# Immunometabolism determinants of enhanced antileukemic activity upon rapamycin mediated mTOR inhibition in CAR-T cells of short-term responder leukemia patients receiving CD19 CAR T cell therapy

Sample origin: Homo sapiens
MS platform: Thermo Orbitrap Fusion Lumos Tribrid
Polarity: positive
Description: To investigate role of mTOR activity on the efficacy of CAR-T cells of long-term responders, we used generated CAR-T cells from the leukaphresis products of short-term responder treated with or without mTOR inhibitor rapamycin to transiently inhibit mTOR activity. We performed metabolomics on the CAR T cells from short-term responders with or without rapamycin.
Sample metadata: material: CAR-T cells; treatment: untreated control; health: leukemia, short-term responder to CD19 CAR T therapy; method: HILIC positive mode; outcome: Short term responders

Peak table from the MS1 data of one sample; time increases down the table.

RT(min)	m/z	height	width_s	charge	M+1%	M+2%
11.69	131.118	1.9e5	12	-	-	-
11.70	125.107	6.3e5	18	1	10	-
11.70	122.081	2.1e5	22	-	-	-
11.71	83.060	1.3e6	8	-	-	-
11.71	303.068	1.2e6	4	1	9	7
11.71	325.050	6.6e5	4	-	-	-
11.71	372.186	3.1e5	6	1	19	-
11.71	377.142	1.7e5	5	-	-	-
11.71	145.986	1.6e5	141	-	-	-
11.71	158.154	1.3e5	87	-	-	-
11.72	347.032	3.9e5	4	-	-	-
11.72	80.948	2.8e5	6	-	-	-
11.72	203.114	2.3e5	4	-	-	-
11.74	142.948	5.6e5	28	-	-	-
11.74	280.954	4.4e5	62	-	-	-
11.74	130.159	3.8e5	15	-	-	-
11.74	128.954	3.1e5	4	-	-	-
11.74	362.957	1.7e5	39	-	-	-
11.74	138.091	1.3e5	82	-	-	-
11.75	124.087	5.2e5	8	-	-	-
11.75	282.950	1.6e5	33	-	-	-
11.76	146.980	1.3e6	5	-	-	-
11.78	106.086	6.0e5	11	-	-	-
11.81	81.045	4.5e5	3	-	-	-
11.81	338.051	2.8e5	5	-	-	-
11.81	365.070	1.2e5	5	-	-	-
11.82	362.095	6.2e5	5	1	14	-
11.82	221.567	1.6e5	5	-	-	-
11.83	226.084	6.8e5	8	1	7	-
11.83	184.073	6.0e5	4	-	-	-
11.83	356.078	4.3e5	5	-	-	-
11.83	492.669	3.0e5	4	-	-	-
11.83	374.051	2.4e5	4	-	-	-
11.83	408.644	2.3e5	3	-	-	-
11.83	125.000	2.0e5	4	-	-	-
11.83	595.153	1.6e5	4	-	-	-
11.83	468.623	1.5e5	4	-	-	-
11.83	361.109	1.5e5	4	-	-	-
11.83	657.153	1.1e5	3	-	-	-
11.84	106.086	6.4e5	4	1	8	-
11.84	442.126	2.8e5	5	-	-	-
11.84	259.107	2.6e5	4	-	-	-
11.84	248.066	1.9e5	9	-	-	-
11.84	405.635	1.5e5	4	-	-	-
11.85	86.096	3.4e5	65	-	-	-
11.85	460.099	1.9e5	5	-	-	-
11.85	148.073	1.4e5	7	-	-	-
11.85	426.162	1.3e5	4	-	-	-
11.85	616.194	1.3e5	5	-	-	-
11.86	102.128	6.7e5	16	-	-	-
11.86	400.051	4.8e5	7	1	11	-
11.86	506.101	1.3e5	5	-	-	-
11.87	101.071	2.9e5	8	-	-	-
11.87	147.069	1.3e5	4	-	-	-
11.88	331.093	2.9e5	6	-	-	-
11.88	267.026	2.3e5	7	-	-	-
11.88	151.048	1.8e5	6	-	-	-
11.88	527.142	1.6e5	4	-	-	-
11.88	152.032	1.5e5	5	-	-	-
11.88	376.045	1.1e5	7	-	-	-
11.89	359.091	8.2e5	5	1	12	-
11.89	337.109	3.2e5	5	-	-	-
11.89	353.074	2.8e5	5	-	-	-
11.89	371.047	2.1e5	5	-	-	-
11.89	349.065	1.5e5	7	-	-	-
11.89	284.999	1.3e5	7	-	-	-
11.89	207.014	1.2e5	5	-	-	-
11.89	373.042	1.1e5	4	-	-	-
11.90	146.980	1.3e6	12	-	-	-
11.90	310.999	3.2e5	6	-	-	-
11.90	245.045	2.6e5	8	-	-	-
11.90	166.053	2.1e5	11	-	-	-
11.90	263.017	2.0e5	7	-	-	-
11.90	273.043	1.5e5	9	-	-	-
11.91	226.050	2.2e5	9	-	-	-
11.91	486.168	1.4e5	5	-	-	-
11.92	122.081	2.8e5	13	-	-	-
11.92	318.065	1.6e5	4	-	-	-
11.92	279.039	1.1e5	5	-	-	-
11.93	106.050	5.2e5	5	-	-	-
11.93	199.044	1.3e5	4	-	-	-
11.94	203.053	3.8e5	2	-	-	-
11.95	81.045	4.8e5	5	-	-	-
11.95	150.014	3.4e5	6	-	-	-
11.96	277.083	8.2e5	4	1	8	4
11.96	299.065	3.0e5	4	-	-	-
11.97	125.107	6.4e5	9	-	-	-
11.98	74.096	1.3e6	3	-	-	-
11.98	345.076	1.1e5	4	-	-	-
11.99	83.060	1.3e6	25	-	-	-
12.00	106.050	3.5e5	5	-	-	-
12.01	87.055	3.6e5	4	-	-	-
12.01	331.060	2.5e5	8	-	-	-
12.01	116.034	1.7e5	3	-	-	-
12.01	259.028	1.1e5	10	-	-	-
12.02	155.043	1.4e5	9	-	-	-
12.02	212.034	1.2e5	10	-	-	-
12.02	303.061	1.2e5	9	-	-	-
12.02	414.063	2.6e5	5	-	-	-
12.02	229.118	1.7e5	17	-	-	-
12.02	392.080	1.4e5	4	-	-	-
12.03	198.053	5.4e5	4	1	5	-
12.03	195.003	4.1e5	4	-	-	-
12.03	453.101	2.1e5	4	-	-	-
12.03	475.083	2.0e5	3	-	-	-
12.03	314.031	1.6e5	4	-	-	-
12.03	431.119	1.6e5	3	-	-	-
12.03	379.986	1.5e5	5	-	-	-
12.03	497.065	1.3e5	3	-	-	-
12.04	87.055	3.5e5	6	-	-	-
12.04	130.159	3.5e5	8	-	-	-
12.04	386.064	1.3e5	4	-	-	-
12.04	184.037	1.2e5	5	-	-	-
12.05	365.105	2.3e5	6	1	15	-
12.05	249.002	1.8e5	11	-	-	-
12.06	176.103	4.3e5	5	-	-	-
12.06	198.085	3.7e5	5	-	-	-
12.06	122.081	2.9e5	8	-	-	-
12.06	159.076	2.4e5	5	-	-	-
12.06	253.011	2.0e5	11	-	-	-
12.06	231.029	2.0e5	11	-	-	-
12.07	270.984	1.1e5	10	-	-	-
12.08	202.994	3.2e5	43	-	-	-
12.09	296.984	2.1e5	12	-	-	-
12.11	486.169	8.4e5	5	1	20	9
12.11	508.150	4.6e5	5	1	19	-
12.12	141.983	3.2e5	43	-	-	-
12.12	530.133	1.2e5	5	-	-	-
12.13	146.980	1.2e6	11	-	-	-
12.13	164.930	3.3e5	9	-	-	-
12.13	198.951	2.0e5	32	-	-	-
12.13	236.998	1.9e5	19	-	-	-
12.13	241.023	1.9e5	29	-	-	-
12.13	216.028	1.9e5	45	-	-	-
12.13	128.954	1.5e5	8	-	-	-
12.14	102.128	6.7e5	18	-	-	-
12.14	214.969	1.8e5	5	-	-	-
12.18	74.096	1.4e6	50	-	-	-
12.18	139.988	8.5e5	43	-	-	-
12.18	157.975	8.0e5	44	-	-	-
12.19	106.086	7.4e5	29	-	-	-
12.19	81.045	4.7e5	16	-	-	-
12.19	118.086	2.4e5	10	-	-	-
12.19	95.060	2.0e5	73	-	-	-
12.19	176.997	1.3e5	31	-	-	-
12.20	175.001	2.9e5	40	-	-	-
12.20	414.016	2.0e5	8	-	-	-
12.20	485.993	1.2e5	9	-	-	-
12.21	695.132	2.5e5	5	1	21	-
12.21	717.114	2.4e5	6	1	20	-
12.21	468.020	1.9e5	9	-	-	-
12.22	122.081	3.4e5	13	-	-	-
12.22	175.985	2.5e5	43	-	-	-
12.22	124.024	1.2e5	28	-	-	-
12.22	142.035	1.2e5	31	-	-	-
12.23	102.128	6.3e5	2	-	-	-
12.23	403.990	2.1e5	8	-	-	-
12.23	333.086	1.7e5	10	-	-	-
12.23	446.038	1.6e5	9	-	-	-
12.23	199.039	1.3e5	33	-	-	-
12.23	386.026	1.3e5	8	-	-	-
12.24	180.979	7.0e5	31	-	-	-
12.24	252.020	3.2e5	82	1	16	-
12.24	427.044	2.8e5	8	1	14	-
12.24	216.985	2.0e5	9	-	-	-
12.24	97.991	1.9e5	30	-	-	-
12.24	173.021	1.8e5	7	-	-	-
12.24	355.069	1.1e5	18	-	-	-
12.25	159.970	3.1e5	40	-	-	-
12.25	202.000	2.2e5	33	-	-	-
12.25	490.010	1.8e5	9	-	-	-
12.25	511.993	1.7e5	9	-	-	-
12.26	125.107	6.8e5	22	-	-	-
12.26	210.993	1.6e5	49	-	-	-
12.27	165.051	6.2e5	58	-	-	-
12.27	130.159	3.7e5	16	-	-	-
12.28	247.094	1.2e5	10	-	-	-
12.29	102.128	6.2e5	4	-	-	-
12.29	228.020	2.1e5	75	-	-	-
12.30	158.012	6.0e5	32	1	6	-
12.30	97.028	3.4e5	6	-	-	-
12.30	390.989	1.4e5	6	-	-	-
12.31	289.981	1.9e5	24	-	-	-
12.32	347.025	1.2e6	7	1	12	-
12.32	369.007	9.2e5	6	1	10	-
12.32	364.065	1.5e5	8	-	-	-
12.32	141.005	1.4e5	30	-	-	-
12.32	466.984	1.4e5	6	-	-	-
12.32	198.990	1.3e5	61	-	-	-
12.33	124.087	4.8e5	5	1	8	-
12.33	81.045	4.1e5	4	-	-	-
12.33	206.059	3.5e5	5	-	-	-
12.33	294.006	1.9e5	24	-	-	-
12.33	222.005	1.6e5	79	-	-	-
12.33	342.070	1.2e5	6	-	-	-
12.34	102.128	6.3e5	4	-	-	-
12.34	267.112	2.3e5	5	-	-	-
12.34	255.065	1.6e5	4	-	-	-
12.35	200.023	7.7e5	30	-	-	-
12.35	154.005	1.4e5	30	-	-	-
